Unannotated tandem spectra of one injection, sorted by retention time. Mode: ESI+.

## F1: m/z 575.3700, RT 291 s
573.293 : 92, 559.349 : 70, 558.291 : 128, 557.299 : 353,
543.324 : 138, 540.284 : 136, 539.285 : 419, 521.281 : 68,
519.319 : 76, 439.267 : 114, 437.251 : 66, 416.241 : 108,
415.235 : 239, 401.218 : 180, 399.240 : 64, 397.223 : 120,
388.201 : 126, 387.201 : 415, 383.205 : 70, 369.190 : 265,
365.133 : 239, 338.108 : 283, 337.104 : 999, 335.216 : 72,
267.127 : 68, 262.111 : 84, 261.109 : 544, 228.132 : 74,
227.126 : 504, 213.111 : 144, 209.160 : 84, 199.096 : 104,
171.103 : 68, 139.076 : 82, 125.095 : 108, 125.061 : 118

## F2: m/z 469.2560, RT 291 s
467.290 : 400, 467.230 : 325, 453.318 : 437, 435.270 : 337,
410.189 : 537, 409.180 : 999, 357.666 : 300, 332.195 : 412,
320.160 : 287, 316.124 : 337, 311.215 : 275, 311.152 : 362,
309.146 : 275, 307.202 : 312, 305.142 : 287, 267.152 : 312,
261.107 : 899, 233.074 : 637, 231.101 : 400, 217.143 : 275,
215.132 : 287, 211.132 : 275, 209.040 : 275, 197.096 : 275,
173.090 : 300, 155.098 : 275, 149.132 : 275, 142.020 : 262,
137.088 : 275, 136.993 : 275, 135.077 : 262, 123.119 : 312,
117.067 : 262, 107.080 : 275, 105.036 : 287, 91.052 : 287

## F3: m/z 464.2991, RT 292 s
462.250 : 84, 445.318 : 84, 427.257 : 88, 416.667 : 95,
414.701 : 88, 388.201 : 200, 387.201 : 862, 348.112 : 84,
328.175 : 88, 327.178 : 224, 321.199 : 95, 305.153 : 81,
296.135 : 98, 268.166 : 147, 266.159 : 88, 235.104 : 98,
225.144 : 109, 209.141 : 84, 208.140 : 137, 207.136 : 200,
199.134 : 84, 185.101 : 95, 151.114 : 130, 149.120 : 140,
149.098 : 81, 148.118 : 95, 147.117 : 999, 125.092 : 84,
120.090 : 95, 119.084 : 287, 115.075 : 81, 111.058 : 91,
105.070 : 396, 105.034 : 84, 92.064 : 81, 91.051 : 133

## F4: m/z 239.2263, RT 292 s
223.138 : 131, 221.208 : 96, 221.185 : 118, 212.206 : 54,
211.203 : 415, 209.086 : 70, 203.178 : 109, 195.047 : 83,
191.179 : 70, 181.119 : 61, 177.168 : 67, 170.095 : 70,
165.127 : 67, 164.077 : 166, 163.075 : 871, 155.108 : 64,
151.111 : 147, 149.100 : 61, 145.098 : 70, 137.095 : 67,
135.079 : 83, 133.099 : 70, 123.119 : 223, 123.077 : 54,
123.049 : 80, 117.089 : 77, 115.050 : 64, 112.952 : 64,
110.105 : 86, 109.067 : 83, 107.084 : 61, 106.035 : 105,
105.033 : 999, 95.082 : 64, 91.058 : 80

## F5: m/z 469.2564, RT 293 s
467.328 : 304, 467.256 : 226, 449.320 : 273, 437.242 : 187,
435.221 : 187, 415.307 : 203, 409.177 : 273, 376.177 : 172,
375.182 : 179, 333.155 : 187, 319.186 : 172, 299.160 : 187,
296.121 : 226, 278.180 : 187, 276.177 : 179, 275.213 : 195,
267.164 : 359, 265.185 : 179, 261.109 : 999, 259.151 : 164,
251.166 : 172, 251.006 : 195, 247.169 : 172, 237.151 : 164,
226.141 : 164, 213.112 : 179, 209.143 : 164, 204.151 : 218,
191.100 : 187, 181.125 : 203, 161.095 : 164, 148.112 : 172,
145.105 : 172, 115.053 : 179, 105.073 : 172, 95.087 : 211

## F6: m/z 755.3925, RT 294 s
753.412 : 293, 753.299 : 445, 751.446 : 380, 695.289 : 304,
687.425 : 315, 615.278 : 315, 577.075 : 315, 569.316 : 402,
555.267 : 315, 533.305 : 380, 494.245 : 315, 493.247 : 391,
455.209 : 489, 450.176 : 369, 439.267 : 402, 422.920 : 293,
411.152 : 293, 395.179 : 847, 379.241 : 326, 335.152 : 315,
255.140 : 413, 253.158 : 847, 219.143 : 315, 209.133 : 424,
196.119 : 337, 195.115 : 999, 194.113 : 445, 169.103 : 532,
167.085 : 674, 165.091 : 424, 165.070 : 413, 129.067 : 630,
117.072 : 532, 111.058 : 282, 107.086 : 424, 95.047 : 663

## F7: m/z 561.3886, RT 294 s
559.338 : 180, 544.317 : 508, 543.316 : 917, 526.308 : 246,
525.306 : 999, 523.364 : 186, 511.373 : 164, 441.253 : 218,
423.239 : 186, 416.227 : 240, 415.231 : 535, 402.226 : 191,
401.218 : 792, 397.221 : 371, 388.244 : 246, 387.237 : 840,
374.224 : 699, 373.219 : 644, 369.227 : 628, 359.179 : 164,
355.211 : 470, 353.198 : 158, 321.125 : 158, 283.153 : 169,
245.140 : 246, 231.122 : 339, 228.133 : 202, 227.126 : 808,
213.110 : 764, 193.124 : 191, 189.112 : 191, 172.102 : 218,
157.085 : 246, 143.104 : 169, 125.095 : 257, 105.075 : 164

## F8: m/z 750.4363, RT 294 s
713.404 : 137, 687.417 : 148, 673.312 : 274, 642.340 : 143,
614.284 : 318, 613.282 : 999, 608.792 : 143, 600.165 : 137,
594.329 : 187, 553.264 : 318, 493.247 : 445, 433.218 : 214,
404.058 : 137, 401.233 : 143, 375.231 : 137, 373.200 : 494,
314.179 : 165, 313.179 : 362, 293.217 : 143, 289.159 : 137,
257.126 : 143, 253.160 : 241, 236.153 : 137, 212.116 : 236,
201.128 : 170, 195.118 : 220, 193.098 : 181, 185.098 : 148,
181.125 : 137, 159.077 : 198, 145.067 : 198, 133.067 : 165,
129.067 : 132, 123.081 : 143, 117.068 : 203, 95.052 : 269

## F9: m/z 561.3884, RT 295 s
559.331 : 83, 559.287 : 79, 545.322 : 73, 544.321 : 354,
543.314 : 999, 526.311 : 188, 525.307 : 487, 524.281 : 83,
416.240 : 109, 415.233 : 418, 402.223 : 98, 401.217 : 519,
388.240 : 70, 387.239 : 532, 383.209 : 71, 374.226 : 126,
373.223 : 709, 370.232 : 167, 369.228 : 201, 356.213 : 154,
355.211 : 516, 323.125 : 87, 299.187 : 77, 261.109 : 90,
245.137 : 188, 231.122 : 119, 228.131 : 113, 227.127 : 583,
214.117 : 68, 213.111 : 309, 207.133 : 75, 171.104 : 105,
157.087 : 139, 149.096 : 83, 125.096 : 143, 97.099 : 73

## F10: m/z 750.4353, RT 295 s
712.364 : 252, 694.168 : 227, 675.316 : 309, 674.309 : 569,
673.311 : 357, 614.284 : 512, 613.285 : 999, 553.259 : 341,
494.247 : 374, 463.785 : 235, 455.206 : 219, 435.241 : 309,
433.217 : 422, 373.201 : 910, 313.177 : 609, 271.169 : 292,
253.159 : 284, 204.100 : 227, 196.117 : 463, 195.113 : 252,
183.117 : 219, 180.096 : 227, 169.102 : 406, 165.089 : 227,
161.096 : 211, 153.070 : 292, 147.083 : 211, 145.097 : 292,
143.084 : 357, 131.083 : 341, 121.066 : 495, 117.070 : 211,
107.048 : 211, 97.062 : 325, 96.051 : 341, 91.052 : 341

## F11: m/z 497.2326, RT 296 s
495.266 : 204, 481.310 : 241, 463.306 : 452, 439.196 : 182,
427.291 : 168, 423.294 : 168, 399.726 : 175, 357.147 : 161,
324.110 : 175, 309.194 : 168, 299.061 : 175, 295.192 : 175,
293.210 : 175, 292.200 : 299, 290.161 : 168, 273.172 : 161,
267.153 : 190, 261.108 : 999, 259.100 : 343, 253.995 : 182,
253.153 : 182, 252.164 : 161, 245.073 : 161, 221.107 : 168,
211.130 : 190, 205.123 : 161, 203.073 : 161, 183.067 : 168,
177.128 : 306, 176.108 : 190, 153.096 : 168, 150.061 : 190,
123.042 : 175, 121.102 : 190, 116.086 : 190, 98.117 : 168

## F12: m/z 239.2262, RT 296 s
237.100 : 58, 211.204 : 52, 203.186 : 55, 201.091 : 73,
188.124 : 73, 168.091 : 73, 164.079 : 305, 163.074 : 999,
155.105 : 67, 151.111 : 58, 139.114 : 55, 139.074 : 67,
135.119 : 58, 135.080 : 61, 123.112 : 78, 123.090 : 64,
115.075 : 58, 109.101 : 67, 106.034 : 107, 105.033 : 357,
100.052 : 58

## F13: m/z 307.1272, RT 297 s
305.172 : 999, 297.152 : 357, 295.089 : 314, 292.265 : 770,
292.231 : 328, 288.150 : 314, 273.183 : 342, 265.132 : 300,
264.275 : 314, 251.127 : 300, 249.136 : 300, 247.122 : 314,
246.123 : 300, 245.070 : 300, 238.129 : 385, 236.084 : 342,
230.111 : 300, 222.161 : 328, 221.110 : 357, 207.136 : 371,
205.119 : 342, 203.142 : 328, 192.149 : 300, 187.111 : 471,
164.872 : 357, 155.036 : 385, 153.094 : 385, 145.100 : 285,
130.035 : 300, 127.111 : 285, 125.093 : 314, 123.119 : 628,
123.078 : 342, 115.077 : 300, 105.028 : 357, 91.050 : 285

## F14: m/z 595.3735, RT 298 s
593.377 : 441, 593.328 : 999, 579.380 : 272, 523.334 : 272,
477.271 : 480, 439.196 : 298, 435.720 : 272, 405.242 : 467,
399.253 : 389, 387.232 : 272, 362.204 : 298, 349.193 : 324,
339.175 : 298, 331.164 : 298, 323.087 : 311, 319.200 : 285,
307.082 : 350, 299.078 : 298, 297.166 : 285, 285.174 : 337,
277.179 : 337, 267.150 : 337, 261.191 : 272, 251.190 : 324,
249.142 : 285, 247.129 : 272, 243.129 : 298, 231.074 : 376,
229.924 : 311, 199.095 : 285, 183.116 : 389, 179.078 : 272,
167.111 : 298, 147.112 : 324, 125.052 : 311, 105.043 : 298

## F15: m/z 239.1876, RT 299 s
223.063 : 84, 205.160 : 51, 205.120 : 88, 201.089 : 91,
197.077 : 64, 197.010 : 98, 181.998 : 84, 178.055 : 81,
164.984 : 84, 164.082 : 132, 163.075 : 999, 163.031 : 67,
155.073 : 78, 145.100 : 81, 145.067 : 74, 137.032 : 84,
127.111 : 88, 123.040 : 84, 122.111 : 78, 115.053 : 78,
106.038 : 149, 105.033 : 510

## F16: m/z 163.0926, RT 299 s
137.100 : 78, 106.037 : 106, 105.034 : 999

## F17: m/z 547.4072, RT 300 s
545.340 : 185, 530.337 : 196, 529.337 : 994, 527.363 : 85,
513.296 : 108, 512.334 : 217, 511.319 : 201, 509.343 : 92,
509.313 : 69, 491.354 : 71, 388.241 : 148, 387.238 : 999,
371.238 : 172, 369.227 : 444, 364.246 : 71, 360.248 : 145,
359.242 : 270, 341.227 : 95, 339.131 : 66, 338.107 : 71,
337.103 : 114, 313.214 : 98, 285.210 : 74, 269.175 : 79,
267.205 : 71, 245.139 : 219, 228.121 : 69, 227.126 : 254,
217.144 : 90, 189.115 : 169, 143.101 : 87, 125.097 : 211,
123.079 : 69, 121.104 : 77, 119.084 : 69, 107.085 : 114

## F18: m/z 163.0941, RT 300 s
161.130 : 78, 149.042 : 86, 129.071 : 90, 107.037 : 78,
106.038 : 152, 105.033 : 999, 103.053 : 86

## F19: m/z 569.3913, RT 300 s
567.342 : 999, 567.310 : 852, 567.277 : 676, 536.316 : 500,
534.339 : 338, 531.344 : 485, 465.276 : 338, 441.724 : 455,
436.238 : 338, 401.253 : 323, 385.204 : 485, 379.205 : 352,
371.192 : 323, 369.207 : 367, 354.237 : 367, 343.141 : 367,
337.107 : 352, 335.217 : 367, 331.181 : 455, 316.970 : 323,
311.198 : 397, 303.235 : 367, 275.200 : 338, 266.159 : 323,
253.112 : 455, 243.150 : 323, 227.132 : 485, 221.110 : 352,
213.120 : 352, 206.095 : 352, 201.130 : 587, 183.140 : 338,
161.092 : 352, 141.088 : 308, 135.079 : 338, 130.078 : 352

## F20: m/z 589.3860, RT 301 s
573.309 : 68, 572.313 : 154, 571.309 : 671, 555.304 : 45,
554.304 : 228, 553.300 : 490, 536.297 : 39, 535.287 : 104,
417.242 : 32, 416.234 : 103, 415.232 : 469, 413.226 : 36,
403.217 : 65, 402.220 : 209, 401.216 : 999, 398.225 : 76,
397.221 : 300, 385.207 : 48, 384.206 : 105, 383.205 : 459,
380.221 : 32, 379.209 : 62, 365.197 : 42, 337.105 : 44,
245.139 : 61, 228.129 : 122, 227.128 : 665, 214.118 : 35,
213.111 : 254, 189.111 : 47, 171.100 : 32, 153.094 : 36,
139.074 : 53, 125.096 : 92, 117.067 : 35, 97.100 : 45

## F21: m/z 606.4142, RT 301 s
606.410 : 149, 591.358 : 153, 590.321 : 133, 589.322 : 191,
572.312 : 386, 571.310 : 866, 557.302 : 133, 555.299 : 178,
553.298 : 481, 439.267 : 153, 416.232 : 224, 415.233 : 655,
407.201 : 104, 402.218 : 199, 401.217 : 999, 397.230 : 211,
385.204 : 129, 383.207 : 419, 366.140 : 129, 365.135 : 622,
343.218 : 104, 337.108 : 170, 307.233 : 104, 283.076 : 104,
267.157 : 129, 261.110 : 220, 248.133 : 104, 228.126 : 120,
227.129 : 556, 216.098 : 108, 213.111 : 261, 210.131 : 133,
147.126 : 112, 125.098 : 240, 107.087 : 294, 95.084 : 112

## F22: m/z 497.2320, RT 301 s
495.288 : 424, 494.318 : 209, 463.301 : 223, 459.317 : 165,
441.382 : 165, 403.119 : 165, 394.093 : 173, 385.243 : 165,
360.219 : 209, 314.673 : 209, 297.227 : 173, 271.227 : 165,
262.115 : 280, 261.110 : 999, 256.094 : 194, 251.202 : 165,
245.139 : 173, 245.065 : 201, 241.164 : 165, 229.191 : 187,
227.128 : 187, 211.089 : 158, 209.112 : 187, 205.125 : 180,
202.153 : 173, 201.117 : 194, 193.084 : 173, 179.174 : 165,
165.020 : 165, 163.082 : 180, 157.090 : 158, 133.102 : 180,
127.070 : 173, 125.090 : 194, 123.079 : 158, 99.042 : 194

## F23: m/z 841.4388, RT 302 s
813.813 : 396, 782.330 : 412, 722.834 : 444, 701.363 : 381,
668.861 : 460, 625.367 : 491, 541.233 : 999, 503.303 : 412,
481.216 : 539, 459.948 : 460, 431.249 : 381, 411.481 : 476,
386.266 : 381, 373.198 : 396, 353.889 : 428, 338.161 : 444,
296.114 : 412, 280.183 : 428, 263.048 : 396, 260.083 : 381,
219.116 : 650, 195.117 : 491, 181.117 : 634, 180.091 : 381,
172.121 : 396, 157.100 : 508, 155.083 : 412, 142.079 : 412,
141.069 : 428, 141.003 : 381, 129.071 : 523, 121.101 : 396,
119.088 : 491, 115.051 : 412, 110.907 : 428, 109.099 : 396

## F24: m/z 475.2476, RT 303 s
459.311 : 92, 389.249 : 92, 357.139 : 108, 341.111 : 324,
339.270 : 92, 320.143 : 120, 315.079 : 88, 311.230 : 92,
308.961 : 92, 306.126 : 104, 298.119 : 84, 297.248 : 96,
295.191 : 84, 279.232 : 92, 261.106 : 128, 257.069 : 100,
255.109 : 84, 245.076 : 108, 240.166 : 84, 233.159 : 132,
211.095 : 212, 207.067 : 88, 199.148 : 92, 194.091 : 144,
193.086 : 424, 164.071 : 88, 163.072 : 88, 161.090 : 92,
150.063 : 148, 149.059 : 999, 133.102 : 116, 118.092 : 196,
117.092 : 292, 116.062 : 84, 107.084 : 112, 105.034 : 380

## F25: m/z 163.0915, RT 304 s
151.069 : 60, 135.045 : 46, 110.046 : 58, 106.038 : 81,
105.033 : 999, 96.932 : 46

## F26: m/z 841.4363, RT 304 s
839.419 : 337, 799.808 : 337, 701.339 : 397, 616.351 : 337,
601.258 : 409, 541.239 : 891, 520.260 : 361, 481.221 : 999,
460.240 : 469, 437.225 : 421, 421.202 : 770, 339.061 : 373,
293.237 : 337, 280.173 : 493, 279.177 : 975, 241.161 : 409,
233.128 : 421, 222.136 : 397, 221.129 : 830, 219.114 : 349,
211.105 : 325, 197.091 : 518, 195.114 : 963, 193.102 : 385,
179.081 : 554, 173.093 : 482, 169.101 : 385, 157.102 : 385,
155.086 : 747, 143.087 : 493, 141.071 : 482, 131.083 : 421,
129.072 : 686, 123.084 : 349, 115.049 : 421, 92.055 : 325

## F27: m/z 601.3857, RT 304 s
599.350 : 87, 585.323 : 116, 584.305 : 243, 583.305 : 658,
567.321 : 130, 546.355 : 70, 465.205 : 70, 453.261 : 70,
444.227 : 75, 433.659 : 72, 415.236 : 87, 414.214 : 110,
413.214 : 252, 398.227 : 116, 397.222 : 156, 366.138 : 159,
365.134 : 999, 328.063 : 75, 309.199 : 70, 275.164 : 70,
261.108 : 84, 245.073 : 122, 243.155 : 75, 227.128 : 191,
213.110 : 98, 189.107 : 78, 171.100 : 70, 159.117 : 75,
153.086 : 107, 143.110 : 72, 143.069 : 78, 135.077 : 81,
109.062 : 67, 107.086 : 67, 98.105 : 78, 91.052 : 72

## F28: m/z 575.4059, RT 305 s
573.299 : 79, 559.341 : 75, 558.335 : 354, 557.330 : 951,
555.355 : 95, 540.326 : 185, 539.319 : 501, 538.342 : 108,
537.342 : 167, 455.267 : 155, 416.238 : 237, 415.234 : 708,
399.238 : 207, 397.220 : 214, 389.241 : 83, 388.239 : 399,
387.237 : 999, 370.231 : 106, 369.228 : 712, 366.134 : 79,
365.135 : 207, 337.103 : 505, 313.198 : 95, 305.174 : 72,
293.213 : 117, 261.109 : 156, 246.143 : 90, 245.137 : 392,
228.135 : 124, 227.127 : 889, 189.110 : 88, 171.101 : 149,
153.091 : 101, 125.095 : 462, 121.102 : 84, 97.102 : 199

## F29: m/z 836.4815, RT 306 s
760.340 : 456, 759.349 : 532, 700.343 : 424, 699.319 : 999,
692.253 : 293, 640.311 : 358, 639.309 : 456, 601.266 : 347,
580.279 : 424, 542.243 : 326, 541.248 : 434, 535.820 : 347,
523.876 : 391, 519.259 : 369, 459.232 : 434, 400.218 : 326,
399.218 : 293, 340.208 : 293, 339.191 : 445, 246.143 : 467,
222.133 : 424, 209.133 : 467, 207.116 : 326, 193.103 : 445,
171.118 : 315, 170.104 : 369, 169.099 : 434, 167.088 : 554,
157.098 : 358, 155.085 : 424, 145.100 : 434, 141.070 : 424,
131.087 : 282, 129.070 : 489, 121.064 : 445, 117.068 : 597

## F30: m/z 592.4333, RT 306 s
580.476 : 66, 576.345 : 95, 575.342 : 331, 559.340 : 93,
558.339 : 188, 557.333 : 999, 555.352 : 116, 540.327 : 113,
539.323 : 428, 537.350 : 104, 433.242 : 75, 420.210 : 70,
417.241 : 77, 416.237 : 290, 415.232 : 720, 399.238 : 72,
397.220 : 106, 388.242 : 213, 387.237 : 539, 385.258 : 66,
370.230 : 106, 369.227 : 399, 351.250 : 66, 313.203 : 95,
294.213 : 93, 293.216 : 97, 278.993 : 70, 277.181 : 93,
245.138 : 193, 228.132 : 118, 227.127 : 455, 153.092 : 111,
125.094 : 294, 107.086 : 156, 97.101 : 145, 93.073 : 63

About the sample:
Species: Homo sapiens
Mass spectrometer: maXis
Study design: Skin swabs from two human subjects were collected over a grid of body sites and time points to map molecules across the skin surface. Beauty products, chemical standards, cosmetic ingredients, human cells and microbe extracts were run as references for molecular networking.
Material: skin swab
Project: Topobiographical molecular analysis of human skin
